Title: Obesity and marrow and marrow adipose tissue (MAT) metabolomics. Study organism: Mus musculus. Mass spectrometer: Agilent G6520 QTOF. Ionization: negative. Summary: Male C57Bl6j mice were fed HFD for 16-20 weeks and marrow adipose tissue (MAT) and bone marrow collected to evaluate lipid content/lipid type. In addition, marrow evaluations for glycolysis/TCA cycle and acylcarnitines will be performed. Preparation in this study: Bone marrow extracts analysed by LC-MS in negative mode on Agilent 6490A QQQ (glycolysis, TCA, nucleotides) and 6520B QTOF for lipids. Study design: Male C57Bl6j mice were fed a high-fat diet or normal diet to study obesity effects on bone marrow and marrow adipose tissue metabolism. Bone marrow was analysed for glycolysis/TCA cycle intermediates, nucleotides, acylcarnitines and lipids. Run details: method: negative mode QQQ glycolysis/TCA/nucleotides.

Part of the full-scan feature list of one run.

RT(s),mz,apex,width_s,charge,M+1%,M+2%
844,621.324,1.3e3,121,-,-,-
844,235.923,1.2e3,129,-,-,-
844,661.374,9.9e2,48,-,-,-
844,697.351,9.6e2,60,-,-,-
844,236.920,8.5e2,46,-,-,-
845,317.096,1.4e3,39,-,-,-
847,330.921,9.0e2,13,-,-,-
847,421.221,8.1e2,28,-,-,-
847,174.840,7.9e2,37,-,-,-
848,212.930,1.4e3,40,-,-,-
848,514.284,7.8e2,34,-,-,-
849,444.238,1.4e3,10,-,-,-
849,248.043,1.3e3,7,-,-,-
849,445.231,1.0e3,15,-,-,-
850,390.130,1.2e3,47,-,-,-
850,209.066,9.1e2,101,-,-,-
851,531.294,1.4e3,77,-,-,-
851,346.095,1.0e3,20,-,-,-
851,119.020,1.0e3,8,-,-,-
852,314.906,1.0e3,33,-,-,-
853,531.286,1.2e3,11,-,-,-
853,471.260,1.1e3,49,-,-,-
853,255.823,9.6e2,25,-,-,-
854,317.093,1.2e3,17,-,-,-
854,356.997,1.1e3,111,-,-,-
855,212.931,1.3e3,9,-,-,-
855,276.052,1.3e3,51,-,-,-
855,504.283,9.7e2,56,-,-,-
856,545.292,8.8e2,29,-,-,-
857,136.935,9.6e2,38,-,-,-
858,293.891,9.3e2,45,-,-,-
858,516.281,9.2e2,61,-,-,-
858,338.900,7.9e2,47,-,-,-
858,605.346,7.9e2,35,-,-,-
860,372.137,8.7e2,101,-,-,-
860,291.098,8.4e2,26,-,-,-
860,446.236,8.4e2,7,-,-,-
861,637.342,9.9e2,52,-,-,-
862,119.020,9.9e2,11,-,-,-
862,346.094,9.9e2,26,-,-,-
862,458.220,8.2e2,20,-,-,-
863,276.049,1.2e3,6,-,-,-
863,211.932,1.1e3,38,-,-,-
863,585.343,9.9e2,44,-,-,-
863,337.901,9.4e2,52,-,-,-
863,446.242,9.2e2,6,-,-,-
865,460.229,9.3e2,11,-,-,-
865,360.138,8.5e2,8,-,-,-
865,155.948,7.9e2,37,-,-,-
866,434.296,8.2e2,34,-,-,-
867,513.300,1.9e3,24,-,-,-
867,530.307,1.2e3,19,-,-,-
867,132.869,1.2e3,80,-,-,-
867,445.236,1.0e3,14,-,-,-
867,289.095,9.7e2,8,-,-,-
867,447.260,8.3e2,9,-,-,-
868,543.290,1.1e3,45,-,-,-
870,326.023,1.5e3,52,-,-,-
871,402.998,1.6e3,213,-,-,-
872,499.278,8.5e2,47,-,-,-
873,440.874,7.9e2,39,-,-,-
874,155.866,1.0e3,70,-,-,-
874,418.232,8.5e2,31,-,-,-
875,502.261,1.4e3,42,-,-,-
875,389.122,1.3e3,33,-,-,-
875,255.826,9.6e2,12,-,-,-
875,431.184,9.0e2,29,-,-,-
875,421.222,8.7e2,15,-,-,-
876,253.014,1.1e3,8,-,-,-
876,294.891,1.0e3,105,-,-,-
877,473.266,1.3e3,66,-,-,-
878,517.279,1.6e3,99,-,-,-
878,212.931,1.4e3,76,-,-,-
878,211.934,1.3e3,14,-,-,-
878,445.230,1.0e3,13,-,-,-
878,514.291,9.1e2,35,-,-,-
878,380.977,8.5e2,60,-,-,-
878,299.822,8.1e2,46,-,-,-
879,236.922,8.2e2,49,-,-,-
879,491.270,8.1e2,30,-,-,-
880,284.269,1.2e3,45,-,-,-
880,261.057,1.1e3,25,-,-,-
880,544.304,8.5e2,16,-,-,-
881,288.068,1.3e3,55,-,-,-
881,545.287,9.1e2,8,-,-,-
881,208.073,8.6e2,48,-,-,-
881,289.098,8.6e2,16,-,-,-
882,330.084,8.9e2,30,-,-,-
884,331.105,1.7e3,71,-,-,-
884,637.345,9.5e2,26,-,-,-
885,419.214,9.9e2,35,-,-,-
886,490.282,1.4e3,63,-,-,-
886,317.094,1.4e3,23,-,-,-
886,445.241,1.2e3,14,-,-,-
887,153.869,1.3e3,91,-,-,-
888,637.339,1.0e3,24,-,-,-
889,136.892,1.6e3,115,-,-,-
889,270.904,1.3e3,12,-,-,-
889,272.887,1.1e3,42,-,-,-
889,335.905,1.1e3,73,-,-,-
